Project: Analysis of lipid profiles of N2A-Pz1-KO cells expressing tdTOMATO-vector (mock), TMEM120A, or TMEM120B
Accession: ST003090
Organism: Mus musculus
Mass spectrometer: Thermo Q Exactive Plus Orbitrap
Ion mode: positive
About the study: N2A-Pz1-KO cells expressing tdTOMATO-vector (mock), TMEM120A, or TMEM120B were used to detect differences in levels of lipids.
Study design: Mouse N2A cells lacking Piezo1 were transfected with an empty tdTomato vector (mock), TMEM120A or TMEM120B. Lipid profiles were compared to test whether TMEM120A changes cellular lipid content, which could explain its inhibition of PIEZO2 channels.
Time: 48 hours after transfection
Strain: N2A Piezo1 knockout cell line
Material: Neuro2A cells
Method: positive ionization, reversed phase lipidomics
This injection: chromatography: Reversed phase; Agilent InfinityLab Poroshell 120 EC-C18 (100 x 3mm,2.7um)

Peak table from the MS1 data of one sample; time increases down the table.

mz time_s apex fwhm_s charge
770.0609 808 5.1e5 10 -
1561.1878 808 5.0e5 8 1
616.5142 808 5.0e5 11 -
858.5825 808 5.0e5 19 -
301.3096 808 4.0e5 7 -
528.4618 808 3.6e5 10 -
751.6000 808 3.4e5 10 -
1459.1413 808 3.2e5 5 -
763.6030 808 3.1e5 14 -
854.5665 808 2.8e5 8 -
811.2885 808 2.8e5 6 -
1154.7595 808 2.6e5 6 -
842.5902 809 1.6e6 10 1
524.5034 809 8.6e5 11 1
752.5426 809 5.0e5 7 -
443.4090 809 4.6e5 7 -
877.6150 809 4.6e5 12 -
804.6093 809 4.3e5 7 -
1474.0798 809 4.3e5 13 -
816.5371 809 4.1e5 21 -
846.6200 809 3.9e5 9 -
461.3662 809 3.2e5 6 -
673.5421 809 2.9e5 7 -
492.4040 809 2.4e5 11 -
862.6152 810 1.6e6 14 -
758.6039 810 1.1e6 4 -
1537.1870 810 8.8e5 8 1
801.5824 810 7.5e5 8 -
337.3071 810 6.1e5 10 -
868.6413 810 5.8e5 10 -
820.5847 810 4.1e5 13 -
634.5844 810 3.9e5 9 -
1554.1486 810 3.6e5 7 -
798.5614 810 2.5e5 11 -
802.3474 811 1.6e6 7 -
1567.1479 811 1.4e6 10 -
775.3110 811 1.1e6 10 -
806.6255 811 1.0e6 10 1
800.5791 811 8.2e5 16 -
682.2893 811 7.8e5 7 -
762.5031 811 7.6e5 10 1
911.6397 811 7.1e5 10 -
1592.1573 811 6.8e5 11 1
1498.0803 811 4.8e5 9 1
725.5087 811 4.7e5 6 -
1283.8190 811 4.5e5 11 1
915.5918 811 4.0e5 5 -
813.5226 811 3.9e5 5 -
864.6228 811 3.7e5 6 -
795.5726 811 3.2e5 28 -
1439.1233 811 3.0e5 5 -
304.2478 811 2.9e5 14 -
533.8839 811 2.6e5 15 -
1471.1788 812 1.3e6 7 1
1530.1447 812 7.0e5 6 1
858.6001 812 5.1e5 7 -
731.5779 812 4.4e5 10 -
696.5191 812 4.2e5 7 -
764.3148 812 4.0e5 6 -
1225.8300 812 3.0e5 5 -
830.5877 812 3.0e5 6 -
724.5268 812 1.2e6 10 1
633.5812 812 8.8e5 10 -
1410.1240 812 8.4e5 7 -
1500.1348 812 5.5e5 11 1
1475.0845 812 4.3e5 14 -
856.5821 812 3.9e5 6 -
360.1800 812 3.3e5 19 -
859.5856 812 2.8e5 10 -
1621.1822 812 2.1e5 6 -
368.3881 813 1.4e6 10 1
497.5036 813 9.5e5 7 1
582.4722 813 8.1e5 9 1
1464.1350 813 6.6e5 6 1
600.5345 813 5.5e5 9 -
678.3374 813 5.3e5 9 -
827.5978 813 5.0e5 8 -
363.3228 813 4.8e5 6 -
768.2668 813 4.7e5 6 -
379.2514 813 4.2e5 17 -
554.4778 813 4.0e5 5 -
788.5191 814 1.2e6 8 1
1426.1185 814 1.1e6 7 1
1480.1241 814 8.3e5 6 1
753.5849 814 8.0e5 16 -
650.5114 814 7.3e5 10 -
269.2834 814 6.2e5 9 -
1524.0965 814 4.7e5 9 1
812.5192 814 4.4e5 8 -
632.5090 814 4.0e5 9 -
869.6448 814 3.9e5 9 -
758.0614 814 3.4e5 3 -
309.2265 814 3.2e5 8 -
659.5972 814 2.9e5 5 -
236.1125 814 2.9e5 4 -
1502.1493 815 1.6e6 9 1
1436.1404 815 1.5e6 7 1
309.3147 815 1.4e6 9 -
863.6194 815 1.0e6 11 -
844.6417 815 9.5e5 9 1
